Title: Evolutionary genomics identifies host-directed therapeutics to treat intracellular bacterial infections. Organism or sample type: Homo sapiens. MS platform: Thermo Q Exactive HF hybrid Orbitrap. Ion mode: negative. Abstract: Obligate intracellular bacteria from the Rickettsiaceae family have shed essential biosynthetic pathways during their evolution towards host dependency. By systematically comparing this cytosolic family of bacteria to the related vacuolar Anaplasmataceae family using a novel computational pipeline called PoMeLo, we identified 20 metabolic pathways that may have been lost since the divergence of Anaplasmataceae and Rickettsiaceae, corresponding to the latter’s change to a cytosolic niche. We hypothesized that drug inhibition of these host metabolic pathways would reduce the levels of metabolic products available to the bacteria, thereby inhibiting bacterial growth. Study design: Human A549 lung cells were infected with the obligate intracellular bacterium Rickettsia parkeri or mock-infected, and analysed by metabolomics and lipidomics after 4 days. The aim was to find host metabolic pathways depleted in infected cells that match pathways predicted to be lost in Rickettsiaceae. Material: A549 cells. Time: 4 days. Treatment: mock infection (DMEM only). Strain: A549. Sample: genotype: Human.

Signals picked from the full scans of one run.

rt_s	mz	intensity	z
564	275.0885	5.5e5	-
564	233.0777	3.9e5	-
564	203.0671	1.9e5	-
564	373.0652	1.7e5	-
564	194.9651	1.0e5	-
564	300.0489	1.3e6	1
564	398.0258	7.0e5	1
564	194.9382	3.9e5	-
564	292.8351	2.8e5	-
564	270.1573	2.3e5	-
564	496.0030	2.1e5	-
564	308.0988	1.8e5	-
564	291.9432	1.6e5	-
564	428.0017	1.1e5	-
565	196.8943	8.1e5	-
565	194.9973	6.9e5	-
565	304.1149	6.1e5	-
565	249.1455	3.4e5	-
565	402.0914	2.4e5	-
565	138.9847	1.8e5	-
565	331.0546	1.6e5	-
565	301.1169	1.5e5	-
565	232.0938	1.4e5	-
565	198.8947	1.3e5	-
565	524.9752	1.3e5	-
565	191.0673	9.1e5	-
565	252.0391	8.3e5	1
565	289.0443	1.6e5	-
566	188.0676	1.9e5	-
567	92.0070	3.6e5	-
567	138.8600	1.5e5	-
567	96.9530	1.3e6	-
567	280.1038	9.0e5	1
567	378.0807	4.5e5	1
567	218.0782	1.3e5	-
567	154.9750	7.1e5	-
567	252.9520	3.0e5	-
567	350.9290	1.4e5	-
568	136.8630	8.3e5	-
568	670.0331	1.2e5	-
569	171.0411	7.6e5	1
569	287.0285	5.4e5	-
569	189.0516	5.2e5	-
569	565.0121	3.9e5	-
569	261.0727	3.6e5	-
569	474.0790	2.9e5	-
569	572.0562	2.0e5	-
569	359.0498	1.7e5	-
569	271.0813	1.3e6	1
569	131.0825	7.1e5	-
569	179.1419	6.7e5	-
569	467.0350	6.3e5	-
569	278.1253	6.3e5	-
569	369.0582	4.1e5	-
569	138.1264	3.4e5	-
569	376.1021	2.7e5	-
569	194.9942	2.4e5	-
569	662.9895	1.5e5	-
569	174.1014	1.4e5	-
569	219.1099	1.4e5	-
570	170.9910	1.0e5	-
570	260.0887	1.6e5	-
571	96.9877	1.2e6	-
571	96.9529	1.0e6	-
571	242.1510	3.9e5	1
571	432.5765	2.2e5	2
571	670.0580	2.1e5	-
571	403.5557	1.8e5	2
571	96.9605	1.7e5	-
571	218.0782	1.5e5	-
571	552.9538	1.1e5	-
571	768.0346	1.0e5	-
572	436.9657	7.5e5	-
572	454.9765	4.7e5	-
572	534.9429	2.6e5	-
572	229.0674	2.4e5	1
573	380.9396	2.9e5	-
573	91.0191	2.7e5	-
573	233.9357	1.2e5	-
573	468.9920	7.3e5	1
573	566.9693	2.4e5	-
573	515.0574	1.4e5	-
573	272.0542	5.4e5	-
573	441.0205	3.5e5	-
573	233.9300	1.4e5	-
574	547.0837	1.2e6	1
574	533.0681	4.4e5	-
574	68.2600	2.8e5	-
574	274.1044	2.3e5	-
574	68.2611	2.1e5	-
574	145.0981	2.0e5	-
574	645.0610	1.7e5	-
574	392.9972	1.1e5	-
574	341.0255	1.1e5	-
574	91.0002	1.0e5	-
574	291.0284	1.0e5	-
574	322.0445	9.2e5	1
574	211.0836	2.0e5	-
575	185.9889	3.6e5	-
575	90.9875	2.8e5	-
575	190.9708	2.2e5	-
575	420.0218	2.1e5	-
575	445.1515	1.9e5	-
575	663.0492	1.5e5	-
575	334.1257	1.2e5	-
576	247.0571	1.1e6	1
576	370.9787	1.1e6	1
576	225.0993	3.4e5	-
576	377.0128	2.8e5	-
576	229.0464	1.6e5	-
576	542.7969	1.4e5	-
576	186.9898	1.4e5	-
576	380.9395	3.9e5	-
576	345.0340	2.9e5	-
576	364.0823	2.1e5	-
576	290.0993	1.8e5	-
576	91.0002	1.4e5	-
576	260.0886	1.1e5	-
576	191.0094	1.1e5	-
577	352.9680	3.0e5	-
577	194.9972	1.1e5	-
577	664.1182	9.1e5	1
577	435.1192	4.2e5	1
577	254.9912	3.3e5	-
577	91.0202	2.7e5	-
577	244.1415	2.6e5	-
577	440.9842	1.4e5	-
578	258.0384	1.3e6	-
578	356.0152	1.4e5	-
578	266.0883	1.3e5	-
578	96.9524	5.9e5	-
578	754.3604	5.0e5	2
578	518.0683	1.4e5	-
578	552.9534	2.0e5	-
578	540.0659	1.3e5	-
579	617.0294	8.5e5	1
579	187.9418	7.1e5	-
579	64.7560	5.8e5	-
579	232.9313	5.7e5	-
579	64.7571	4.3e5	-
579	358.9473	4.0e5	-
579	288.9871	3.7e5	-
579	327.0099	3.1e5	-
579	427.0049	2.7e5	-
579	78.9575	2.6e5	-
579	779.0831	2.6e5	1
579	442.0887	2.3e5	-
579	451.0498	2.3e5	-
579	378.9813	2.1e5	-
579	715.0069	1.3e5	-
579	96.9603	1.2e5	-
579	456.9244	1.1e5	-
579	89.2503	1.0e5	-
579	219.0621	1.0e5	-
579	508.8957	1.0e5	-
579	437.0606	2.7e5	-
579	186.9338	1.0e5	-
581	476.9585	1.5e5	-
581	382.5505	8.2e5	2
581	216.1353	8.0e5	1
581	229.9371	3.3e5	-
581	348.0010	2.8e5	-
581	318.0942	1.5e5	-
581	174.9883	1.5e5	-
581	606.8732	1.4e5	-
581	205.0352	1.3e5	-
581	766.1090	1.3e5	-
581	289.0330	3.1e5	-
581	274.1522	2.2e5	-
581	387.0102	1.3e5	-
581	574.9355	1.0e5	-
582	343.0914	5.2e5	1
582	412.8824	1.5e5	-
583	89.0245	1.2e6	-
583	444.8199	1.3e5	-
583	342.0878	1.3e6	-
583	111.0087	6.5e5	-
583	355.0883	3.6e5	1
583	246.0731	2.3e5	-
583	91.0204	2.2e5	-
583	308.0054	2.2e5	-
583	237.8975	1.7e5	-
583	405.9824	1.6e5	-
583	314.9055	1.5e5	-
583	394.0592	1.2e5	-
583	346.8427	1.2e5	-
583	122.0247	1.1e5	-
583	133.0142	1.1e6	-
583	632.2047	6.7e5	1
583	730.1822	1.6e5	-
583	320.0624	1.5e5	-
584	96.9715	4.2e5	-
584	246.1460	3.4e5	1
584	230.1258	2.9e5	-
584	218.0669	2.2e5	1
584	247.0394	2.1e5	-
584	858.0566	2.0e5	1
584	282.1209	1.9e5	-
584	209.0302	1.7e5	-
584	195.0510	1.6e5	-
585	540.0537	1.2e6	1
585	662.6043	3.6e5	-
585	711.0914	3.2e5	2
585	73.5679	2.5e5	-
585	73.5693	1.8e5	-
585	708.1083	1.4e5	-
585	430.2055	1.3e5	-
585	165.5256	1.0e5	-
585	398.1303	2.1e5	1
586	391.1473	1.1e5	-
586	134.0472	5.5e5	1
587	302.1470	2.6e5	1
587	191.0660	1.9e5	-
588	445.0156	7.1e5	-
588	300.0966	2.1e5	-
588	275.1250	1.9e5	-
588	283.1048	1.5e5	-
588	89.0245	1.2e6	-
588	260.0258	5.0e5	-
588	454.9766	3.9e5	1
588	241.0943	1.5e5	-
588	233.9300	1.2e5	-
588	134.8651	6.8e5	-
588	87.0087	4.4e5	-
588	216.9284	2.1e5	-
588	327.0102	1.4e5	-
589	372.1178	2.5e5	-
589	261.0266	1.6e5	-
589	294.8713	1.4e5	-
589	314.9055	1.2e5	-
589	378.9815	1.0e5	-
589	132.8678	9.5e5	-
589	126.9049	8.2e5	-
589	187.9418	4.4e5	-
589	136.8630	2.8e5	-
589	273.1569	1.5e5	-
589	713.8460	1.4e5	2
589	346.8428	1.0e5	-
590	519.0524	5.7e5	1
590	377.0129	2.9e5	-
590	193.0237	2.4e5	-
590	229.9372	2.1e5	-
590	260.1363	1.8e5	-
590	380.9396	1.8e5	-
590	593.0891	1.3e5	-
590	191.0097	1.3e5	-
590	191.0116	1.1e5	-
590	388.9448	1.1e5	-
590	287.1473	1.0e5	-
590	370.9787	1.1e6	1
590	290.9677	5.7e5	1
590	232.9316	3.8e5	1
590	431.0363	3.1e5	1
590	190.9718	2.5e5	-
591	533.1060	1.2e5	-
591	656.0419	2.0e5	-
591	221.0601	1.3e6	1
591	298.9302	3.3e5	-
591	319.0368	2.8e5	-
591	114.9330	2.6e5	-
591	444.8197	1.0e5	-
592	126.9049	7.5e5	-
592	232.1303	7.4e5	1
592	354.0616	3.1e5	-
592	308.0987	1.9e5	-
592	259.1412	1.3e5	-
592	330.1073	1.1e5	-
592	530.1733	1.2e5	-
593	621.0382	3.5e5	1
593	288.1314	2.3e5	-
593	752.2479	1.1e5	-
593	613.1402	6.2e5	1
593	96.9524	3.4e5	-
593	90.9877	2.5e5	-
593	269.0892	2.3e5	1
593	445.0530	1.3e5	-
594	67.3438	8.8e5	-
594	151.5188	6.0e5	-
594	605.8014	4.7e5	3
594	151.5227	4.2e5	-
594	260.1252	3.8e5	-
594	628.0569	3.6e5	1
594	633.0343	3.3e5	1
594	67.4541	2.8e5	-
594	706.0006	1.9e5	1
594	151.7696	1.1e5	-
594	287.1472	1.1e5	-
594	704.0521	4.8e5	1
594	606.3606	3.9e5	1
594	90.9885	2.1e5	-
594	792.0690	1.9e5	1
594	378.4818	1.6e5	1
594	289.1154	1.4e5	-
594	633.5369	1.2e5	2
594	682.0226	1.0e5	1
595	239.0165	2.1e5	-
595	726.0347	1.3e5	-
595	248.0776	3.7e5	1
596	427.4701	1.5e5	1
596	202.0720	1.3e5	-
596	352.9682	1.0e5	-
596	78.9590	1.4e6	-
596	282.9624	1.1e6	1
596	126.9049	7.7e5	-
596	377.0129	3.2e5	-
596	380.9394	1.8e5	-
597	338.0666	9.8e5	1
597	132.8678	7.3e5	-
597	292.9235	3.3e5	-
597	191.0667	1.9e5	-
597	216.9283	1.7e5	-
597	237.8974	1.6e5	-
597	294.8712	1.5e5	-
597	320.0624	1.0e5	-
597	191.0300	1.0e5	-
598	356.9889	1.6e5	-
598	134.8651	8.5e5	-
598	264.9425	3.6e5	-
598	136.8630	3.2e5	-
598	176.9168	2.5e5	-
598	319.1624	1.8e5	-
598	449.1528	1.6e5	-
598	345.0070	1.5e5	-
598	633.0066	1.1e5	-
598	164.9475	1.0e5	-
599	288.9872	6.1e5	1
599	216.9094	4.5e5	-
599	195.9268	3.9e5	-
599	97.9594	3.3e5	-
599	196.8849	3.1e5	-
599	237.8881	3.7e5	-
599	216.9188	1.9e5	-
600	96.9519	2.6e5	-
600	292.9236	1.8e5	-
601	78.9590	1.2e6	-
601	370.9790	8.3e5	1
601	296.0380	5.7e5	1
601	96.9876	2.3e5	-
602	126.9050	8.4e5	-
602	663.0242	4.2e5	1
602	685.0058	1.3e5	-
602	141.2623	3.4e5	-
602	592.0084	3.3e5	1
602	587.0305	3.2e5	1
602	664.9734	2.5e5	1
602	565.2988	2.5e5	-
602	141.2658	2.4e5	-
602	751.0416	1.5e5	-
602	62.8955	1.5e5	-
603	89.0245	1.2e6	-
603	62.7840	9.1e5	-
603	621.0380	6.3e5	1
603	323.1461	1.3e6	1
603	190.9732	1.3e5	-
604	160.9760	9.1e5	-
604	273.0018	6.2e5	1
604	275.0175	2.4e5	-
604	576.0330	1.9e5	2
604	357.0006	1.6e5	-
604	445.0160	1.3e5	-
604	625.0215	1.0e5	-
604	633.0232	3.4e5	1
605	61.9883	4.8e5	-
605	523.0582	1.8e5	1
606	588.0755	7.4e5	1
606	78.9591	8.0e5	-
606	447.0493	1.6e5	1
607	210.9500	7.8e5	1
607	353.0046	1.2e6	1
607	114.9886	7.7e5	1
607	130.9836	6.8e5	1
607	652.0473	3.5e5	1
607	226.9660	1.4e5	-
607	262.9215	1.3e5	-
607	192.9392	1.3e5	-
607	386.9396	1.0e5	1
607	272.9590	7.3e5	1
607	164.9444	2.4e5	1
607	640.1407	1.8e5	1
607	278.9248	1.6e5	1
607	387.1176	1.0e5	-
608	304.9089	3.1e5	1
608	148.9496	1.3e5	1
608	160.9826	2.4e5	-
609	622.1295	1.6e5	2
609	504.0695	1.1e5	1
610	633.1137	6.0e5	1
610	306.0766	4.5e5	1
610	133.0142	3.9e5	-
610	67.9060	3.3e5	-
610	709.1226	3.3e5	1
610	177.0339	2.5e5	-
610	247.0394	2.5e5	-
610	665.0648	2.4e5	1
610	67.9072	1.9e5	-
610	152.7864	1.2e5	-
610	731.0930	1.2e5	1
610	111.0087	1.2e5	-
610	580.0796	1.0e5	1
610	353.0596	9.4e5	1
